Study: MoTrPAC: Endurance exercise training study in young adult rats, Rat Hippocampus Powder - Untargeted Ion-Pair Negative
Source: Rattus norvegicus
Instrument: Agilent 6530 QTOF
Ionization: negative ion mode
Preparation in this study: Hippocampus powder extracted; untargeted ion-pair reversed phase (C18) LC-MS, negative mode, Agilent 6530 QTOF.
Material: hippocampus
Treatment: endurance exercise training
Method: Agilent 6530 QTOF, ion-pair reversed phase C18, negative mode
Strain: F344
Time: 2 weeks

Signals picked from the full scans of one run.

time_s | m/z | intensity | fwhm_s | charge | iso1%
66 | 1116.437 | 1.8e3 | 5 | - | -
66 | 1109.007 | 1.7e3 | 4 | - | -
66 | 1192.914 | 1.7e3 | 7 | - | -
66 | 1149.935 | 1.7e3 | 5 | - | -
66 | 1094.920 | 1.6e3 | 10 | - | -
66 | 1184.949 | 1.5e3 | 9 | - | -
67 | 618.961 | 4.3e3 | 8 | - | -
67 | 1162.929 | 4.2e3 | 7 | 2 | 72
67 | 1107.948 | 4.0e3 | 7 | - | -
67 | 1197.944 | 4.0e3 | 5 | - | -
67 | 961.976 | 4.0e3 | 5 | - | -
67 | 254.984 | 3.9e3 | 5 | - | -
67 | 1080.921 | 3.9e3 | 4 | - | -
67 | 1097.893 | 3.7e3 | 4 | - | -
67 | 1066.934 | 3.6e3 | 9 | - | -
67 | 1048.899 | 3.6e3 | 5 | - | -
67 | 1026.866 | 3.5e3 | 7 | - | -
67 | 1131.415 | 3.5e3 | 5 | 2 | 102
67 | 942.865 | 3.5e3 | 5 | - | -
67 | 1082.422 | 3.5e3 | 4 | - | -
67 | 983.936 | 3.4e3 | 5 | 1 | 90
67 | 1031.926 | 3.4e3 | 5 | - | -
67 | 1025.935 | 3.3e3 | 5 | - | -
67 | 999.910 | 3.2e3 | 5 | - | -
67 | 1123.427 | 3.1e3 | 5 | 1 | 72
67 | 1137.897 | 3.1e3 | 6 | - | -
67 | 1039.920 | 3.0e3 | 7 | - | -
67 | 1155.441 | 2.9e3 | 5 | - | -
67 | 1171.414 | 2.9e3 | 5 | 1 | 115
67 | 934.941 | 2.8e3 | 5 | - | -
67 | 1090.412 | 2.8e3 | 5 | - | -
67 | 1038.853 | 2.8e3 | 5 | - | -
67 | 1026.008 | 2.7e3 | 5 | - | -
67 | 982.939 | 2.7e3 | 5 | - | -
67 | 1043.983 | 2.7e3 | 5 | - | -
67 | 1145.889 | 2.7e3 | 6 | - | -
67 | 1074.437 | 2.6e3 | 5 | 1 | 77
67 | 1097.953 | 2.6e3 | 4 | - | -
67 | 950.916 | 2.5e3 | 5 | - | -
67 | 1122.426 | 2.5e3 | 5 | - | -
67 | 813.060 | 2.5e3 | 5 | - | -
67 | 1189.439 | 2.4e3 | 7 | - | -
67 | 650.914 | 2.4e3 | 6 | - | -
67 | 1179.416 | 2.4e3 | 8 | - | -
67 | 1124.861 | 2.3e3 | 5 | - | -
67 | 536.955 | 2.2e3 | 7 | - | -
67 | 1048.964 | 2.2e3 | 5 | - | -
67 | 520.982 | 2.1e3 | 5 | - | -
67 | 519.984 | 2.1e3 | 5 | - | -
67 | 1106.446 | 2.1e3 | 5 | - | -
67 | 941.929 | 2.0e3 | 4 | - | -
67 | 783.063 | 1.9e3 | 5 | - | -
67 | 992.425 | 1.9e3 | 5 | - | -
67 | 1083.917 | 1.8e3 | 6 | - | -
67 | 748.898 | 1.7e3 | 5 | - | -
68 | 1064.944 | 4.3e3 | 5 | 2 | 66
68 | 962.971 | 3.9e3 | 5 | - | -
68 | 1027.002 | 3.3e3 | 5 | - | -
68 | 748.035 | 2.9e3 | 5 | - | -
68 | 1044.980 | 2.9e3 | 5 | - | -
68 | 323.017 | 2.8e3 | 5 | - | -
68 | 159.002 | 2.8e3 | 5 | - | -
68 | 897.944 | 2.4e3 | 5 | - | -
68 | 799.035 | 2.4e3 | 5 | - | -
68 | 881.046 | 1.7e3 | 8 | - | -
73 | 325.125 | 3.5e3 | 3 | - | -
73 | 127.052 | 2.2e3 | 3 | - | -
73 | 573.220 | 1.4e3 | 4 | - | -
74 | 792.245 | 4.4e3 | 3 | - | -
74 | 278.982 | 2.3e3 | 4 | - | -
74 | 528.105 | 1.8e3 | 3 | - | -
74 | 242.079 | 1.4e3 | 5 | - | -
74 | 316.117 | 1.3e3 | 4 | - | -
75 | 410.128 | 4.2e3 | 4 | - | -
75 | 126.005 | 3.4e3 | 9 | - | -
75 | 978.280 | 3.0e3 | 4 | - | -
75 | 759.146 | 2.5e3 | 4 | 1 | 36
75 | 1141.265 | 1.4e3 | 4 | - | -
76 | 459.141 | 1.7e3 | 5 | - | -
77 | 727.229 | 1.8e3 | 3 | - | -
77 | 466.124 | 1.7e3 | 9 | - | -
77 | 271.005 | 1.5e3 | 10 | - | -
77 | 394.106 | 1.1e3 | 4 | - | -
78 | 601.203 | 3.3e3 | 5 | - | -
78 | 726.216 | 3.1e3 | 4 | - | -
78 | 988.353 | 1.7e3 | 4 | - | -
78 | 364.091 | 1.7e3 | 6 | - | -
78 | 831.255 | 1.2e3 | 8 | - | -
78 | 111.947 | 9.2e2 | 10 | - | -
79 | 1041.493 | 4.4e3 | 5 | 1 | 65
79 | 1073.394 | 3.6e3 | 6 | 1 | 44
79 | 628.176 | 1.6e3 | 6 | - | -
79 | 863.341 | 1.5e3 | 5 | - | -
79 | 669.204 | 1.1e3 | 6 | - | -
79 | 738.327 | 1.1e3 | 6 | - | -
79 | 476.185 | 1.0e3 | 4 | - | -
79 | 795.281 | 9.8e2 | 6 | - | -
80 | 407.202 | 2.5e3 | 5 | - | -
80 | 669.339 | 2.1e3 | 4 | - | -
80 | 1079.449 | 2.1e3 | 5 | 1 | 48
80 | 276.131 | 1.7e3 | 4 | - | -
80 | 1193.619 | 1.5e3 | 4 | - | -
80 | 800.409 | 9.6e2 | 4 | - | -
80 | 533.144 | 9.3e2 | 6 | - | -
81 | 589.262 | 3.4e3 | 4 | 1 | 35
81 | 686.235 | 1.5e3 | 4 | - | -
81 | 670.266 | 1.2e3 | 5 | - | -
82 | 452.138 | 3.2e3 | 4 | 1 | 25
82 | 539.197 | 1.0e3 | 4 | - | -
82 | 665.217 | 1.0e3 | 5 | - | -
83 | 569.213 | 3.1e3 | 3 | - | -
83 | 313.129 | 2.6e3 | 4 | - | -
83 | 283.114 | 1.7e3 | 6 | - | -
84 | 265.027 | 4.0e3 | 5 | - | -
84 | 899.351 | 3.3e3 | 4 | - | -
84 | 716.287 | 3.1e3 | 4 | - | -
84 | 454.147 | 3.1e3 | 4 | - | -
84 | 448.094 | 3.0e3 | 4 | - | -
84 | 307.073 | 2.5e3 | 4 | - | -
84 | 1109.496 | 1.8e3 | 3 | - | -
84 | 627.261 | 1.3e3 | 3 | - | -
85 | 867.254 | 4.4e3 | 4 | - | -
85 | 768.281 | 2.9e3 | 4 | - | -
85 | 637.212 | 2.7e3 | 5 | - | -
85 | 909.301 | 2.4e3 | 4 | - | -
85 | 857.305 | 2.4e3 | 4 | - | -
85 | 553.121 | 2.3e3 | 4 | - | -
85 | 720.183 | 2.2e3 | 4 | - | -
85 | 543.170 | 2.1e3 | 5 | - | -
85 | 879.283 | 1.7e3 | 5 | - | -
85 | 1092.363 | 1.2e3 | 5 | - | -
85 | 1009.276 | 1.1e3 | 4 | - | -
85 | 293.063 | 9.4e2 | 4 | - | -
86 | 778.233 | 4.4e3 | 5 | - | -
86 | 694.139 | 3.5e3 | 4 | - | -
86 | 835.159 | 3.5e3 | 5 | 1 | 19
86 | 78.960 | 3.4e3 | 16 | - | -
86 | 919.251 | 3.2e3 | 6 | - | -
86 | 422.050 | 2.9e3 | 7 | - | -
86 | 1050.320 | 2.2e3 | 4 | - | -
86 | 889.237 | 1.7e3 | 3 | 1 | 40
86 | 1149.290 | 1.6e3 | 4 | - | -
86 | 706.172 | 1.3e3 | 4 | - | -
86 | 1191.335 | 1.2e3 | 5 | - | -
86 | 774.139 | 1.2e3 | 6 | - | -
86 | 1102.316 | 1.1e3 | 5 | - | -
86 | 931.282 | 1.1e3 | 4 | - | -
86 | 800.213 | 1.1e3 | 4 | - | -
86 | 905.205 | 1.0e3 | 5 | - | -
86 | 1051.946 | 1.0e3 | 15 | - | -
87 | 1018.225 | 3.0e3 | 5 | 1 | 39
87 | 899.185 | 2.9e3 | 6 | - | -
87 | 758.167 | 2.7e3 | 6 | - | -
87 | 1159.242 | 2.5e3 | 5 | - | -
87 | 617.148 | 2.4e3 | 5 | - | -
87 | 1060.271 | 2.3e3 | 7 | - | -
87 | 982.994 | 2.3e3 | 23 | 1 | 23
87 | 1040.204 | 2.3e3 | 5 | 1 | 35
87 | 998.158 | 1.9e3 | 5 | - | -
87 | 976.176 | 1.8e3 | 4 | - | -
87 | 857.143 | 1.8e3 | 4 | - | -
87 | 1056.172 | 1.7e3 | 5 | - | -
87 | 1082.253 | 1.6e3 | 6 | - | -
87 | 1139.178 | 1.5e3 | 5 | - | -
87 | 915.156 | 1.4e3 | 7 | - | -
87 | 1171.270 | 1.4e3 | 4 | - | -
87 | 242.080 | 1.4e3 | 10 | - | -
87 | 716.122 | 1.4e3 | 5 | - | -
87 | 941.233 | 1.3e3 | 5 | - | -
87 | 1014.127 | 1.2e3 | 5 | - | -
87 | 732.088 | 1.2e3 | 5 | - | -
87 | 873.108 | 1.1e3 | 6 | - | -
87 | 1098.222 | 9.5e2 | 5 | - | -
87 | 1155.149 | 9.3e2 | 4 | - | -
87 | 792.107 | 9.3e2 | 4 | - | -
88 | 1181.222 | 1.4e3 | 7 | 1 | 63
88 | 1197.193 | 1.3e3 | 5 | - | -
88 | 1126.140 | 1.2e3 | 13 | - | -
88 | 921.168 | 1.1e3 | 6 | - | -
88 | 1078.157 | 9.9e2 | 6 | - | -
89 | 647.163 | 3.5e3 | 12 | - | -
89 | 967.153 | 1.7e3 | 10 | - | -
89 | 789.185 | 1.3e3 | 10 | - | -
89 | 955.972 | 1.3e3 | 27 | - | -
89 | 1114.187 | 1.2e3 | 12 | - | -
89 | 1134.251 | 1.1e3 | 6 | - | -
90 | 627.098 | 3.6e3 | 16 | 1 | 17
90 | 1070.220 | 3.4e3 | 11 | 1 | 38
90 | 1092.202 | 3.1e3 | 10 | 1 | 27
90 | 643.069 | 2.4e3 | 9 | - | -
90 | 506.144 | 1.7e3 | 11 | - | -
90 | 810.163 | 1.7e3 | 14 | - | -
90 | 971.248 | 1.6e3 | 8 | - | -
90 | 1112.264 | 1.3e3 | 7 | - | -
90 | 1130.153 | 1.3e3 | 12 | 1 | 41
90 | 669.144 | 1.2e3 | 13 | - | -
90 | 989.137 | 1.2e3 | 7 | - | -
90 | 943.076 | 1.1e3 | 13 | - | -
90 | 993.228 | 9.2e2 | 5 | - | -
91 | 929.202 | 4.3e3 | 10 | 1 | 25
